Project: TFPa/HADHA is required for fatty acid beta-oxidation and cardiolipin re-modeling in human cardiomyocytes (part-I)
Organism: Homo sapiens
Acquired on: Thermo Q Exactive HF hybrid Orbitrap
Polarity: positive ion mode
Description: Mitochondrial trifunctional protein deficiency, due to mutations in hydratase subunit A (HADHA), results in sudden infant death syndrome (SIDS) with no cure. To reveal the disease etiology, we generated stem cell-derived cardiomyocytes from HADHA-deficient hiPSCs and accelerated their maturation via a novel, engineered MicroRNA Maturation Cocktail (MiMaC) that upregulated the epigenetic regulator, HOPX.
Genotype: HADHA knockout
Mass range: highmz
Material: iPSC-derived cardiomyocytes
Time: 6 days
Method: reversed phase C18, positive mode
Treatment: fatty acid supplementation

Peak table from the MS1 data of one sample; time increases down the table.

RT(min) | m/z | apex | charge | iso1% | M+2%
6.53 | 1238.412 | 7.0e4 | - | - | -
6.53 | 1215.784 | 6.9e4 | - | - | -
6.53 | 1302.475 | 6.6e4 | - | - | -
6.53 | 1986.508 | 6.5e4 | 1 | 113 | -
6.53 | 1200.447 | 6.3e4 | 2 | 215 | -
6.53 | 1206.793 | 6.3e4 | 1 | 100 | -
6.53 | 1657.773 | 6.1e4 | - | - | -
6.53 | 1555.241 | 6.0e4 | - | - | -
6.53 | 1963.512 | 5.7e4 | 2 | 151 | -
6.53 | 1951.509 | 5.6e4 | 1 | 128 | -
6.53 | 1655.734 | 5.5e4 | - | - | -
6.53 | 1923.471 | 5.0e4 | - | - | -
6.53 | 1571.702 | 5.0e4 | - | - | -
6.53 | 1216.416 | 4.8e4 | 2 | 103 | -
6.53 | 1919.320 | 4.2e4 | - | - | -
6.54 | 1593.270 | 4.2e5 | - | - | -
6.54 | 1596.808 | 4.2e5 | 1 | 24 | -
6.54 | 1652.803 | 4.1e5 | 1 | 54 | -
6.54 | 1640.802 | 3.6e5 | 2 | 187 | -
6.54 | 1653.307 | 3.1e5 | 1 | 50 | -
6.54 | 1617.794 | 3.0e5 | 2 | 202 | -
6.54 | 1593.784 | 2.4e5 | - | - | -
6.54 | 1604.781 | 2.3e5 | 2 | 159 | -
6.54 | 1582.284 | 2.3e5 | 1 | 122 | -
6.54 | 1596.197 | 2.1e5 | 1 | 130 | 89
6.54 | 1573.259 | 1.8e5 | - | - | -
6.54 | 1644.752 | 1.4e5 | 2 | 103 | -
6.54 | 1959.076 | 1.2e5 | 1 | 103 | -
6.54 | 1578.744 | 1.1e5 | 1 | 52 | -
6.54 | 1961.593 | 1.1e5 | - | - | -
6.54 | 1989.630 | 1.0e5 | 1 | 74 | -
6.54 | 1268.481 | 9.8e4 | 2 | 102 | -
6.54 | 1238.995 | 9.4e4 | 2 | 115 | -
6.54 | 1276.952 | 6.8e4 | 2 | 118 | -
6.54 | 1579.240 | 6.4e4 | 1 | 69 | -
6.54 | 1208.432 | 6.3e4 | 2 | 196 | -
6.54 | 1968.039 | 5.8e4 | 2 | 121 | -
6.54 | 1537.187 | 5.7e4 | - | - | -
6.55 | 1993.580 | 1.7e5 | 1 | 129 | -
6.55 | 1993.069 | 1.5e5 | 1 | 118 | -
6.55 | 1598.732 | 1.1e5 | 2 | 209 | -
6.55 | 1948.080 | 7.0e4 | 1 | 112 | -
6.55 | 1225.984 | 6.2e4 | 2 | 131 | -
6.55 | 1250.930 | 4.8e4 | - | - | -
6.55 | 1227.413 | 4.5e4 | - | - | -
6.56 | 1639.784 | 2.6e5 | 2 | 112 | -
6.56 | 1582.791 | 1.6e5 | 2 | 174 | -
6.56 | 1586.739 | 1.5e5 | - | - | -
6.56 | 1234.464 | 1.5e5 | 2 | 147 | -
6.56 | 1616.800 | 1.4e5 | - | - | -
6.56 | 1614.788 | 1.2e5 | 2 | 271 | -
6.56 | 1244.516 | 1.2e5 | - | - | -
6.56 | 1999.106 | 1.1e5 | - | - | -
6.56 | 1632.806 | 1.1e5 | - | - | -
6.56 | 1493.234 | 8.0e4 | 1 | 100 | -
6.56 | 1991.128 | 7.3e4 | - | - | -
6.56 | 1247.979 | 7.0e4 | - | - | -
6.56 | 1262.989 | 6.2e4 | 2 | 113 | -
6.56 | 1954.538 | 6.0e4 | - | - | -
6.56 | 1280.964 | 5.6e4 | - | - | -
6.57 | 1622.840 | 3.5e5 | 1 | 78 | 98
6.57 | 1627.784 | 2.8e5 | - | - | -
6.57 | 1616.274 | 2.6e5 | - | - | -
6.57 | 1651.803 | 2.4e5 | 2 | 150 | -
6.57 | 1611.852 | 1.9e5 | 1 | 68 | -
6.57 | 1664.824 | 1.5e5 | 2 | 158 | -
6.57 | 1644.267 | 1.2e5 | - | - | -
6.57 | 1247.476 | 1.1e5 | - | - | -
6.57 | 1609.810 | 1.1e5 | - | - | -
6.57 | 1548.260 | 1.0e5 | - | - | -
6.57 | 1989.132 | 1.0e5 | - | - | -
6.57 | 1580.776 | 1.0e5 | 2 | 282 | -
6.57 | 1987.616 | 9.3e4 | 2 | 126 | -
6.57 | 1662.302 | 8.6e4 | - | - | -
6.57 | 1668.262 | 8.4e4 | 2 | 112 | -
6.57 | 1638.769 | 7.7e4 | - | - | -
6.57 | 1515.216 | 7.4e4 | 1 | 65 | -
6.57 | 1221.459 | 7.0e4 | 2 | 138 | -
6.57 | 1646.265 | 7.0e4 | - | - | -
6.57 | 1991.050 | 6.8e4 | - | - | -
6.57 | 1695.280 | 6.4e4 | - | - | -
6.57 | 1609.722 | 6.4e4 | - | - | -
6.57 | 1670.266 | 6.2e4 | - | - | -
6.57 | 1250.489 | 5.8e4 | - | - | -
6.57 | 1538.200 | 5.6e4 | - | - | -
6.57 | 1570.785 | 5.3e4 | - | - | -
6.57 | 1254.961 | 5.1e4 | 2 | 202 | -
6.57 | 1264.956 | 4.5e4 | - | - | -
6.57 | 1279.960 | 4.0e4 | - | - | -
6.57 | 1213.460 | 3.7e4 | - | - | -
6.58 | 1659.279 | 7.3e4 | 1 | 103 | 106
6.58 | 1694.295 | 5.6e4 | 2 | 131 | -
6.58 | 1256.470 | 5.2e4 | - | - | -
6.58 | 1227.915 | 4.5e4 | - | - | -
6.58 | 1592.261 | 3.6e5 | - | - | -
6.58 | 1630.334 | 3.1e5 | 1 | 57 | 44
6.58 | 1639.288 | 2.8e5 | 1 | 104 | -
6.58 | 1257.978 | 2.2e5 | 2 | 183 | -
6.58 | 1626.775 | 1.4e5 | - | - | -
6.58 | 1680.289 | 1.3e5 | 1 | 144 | -
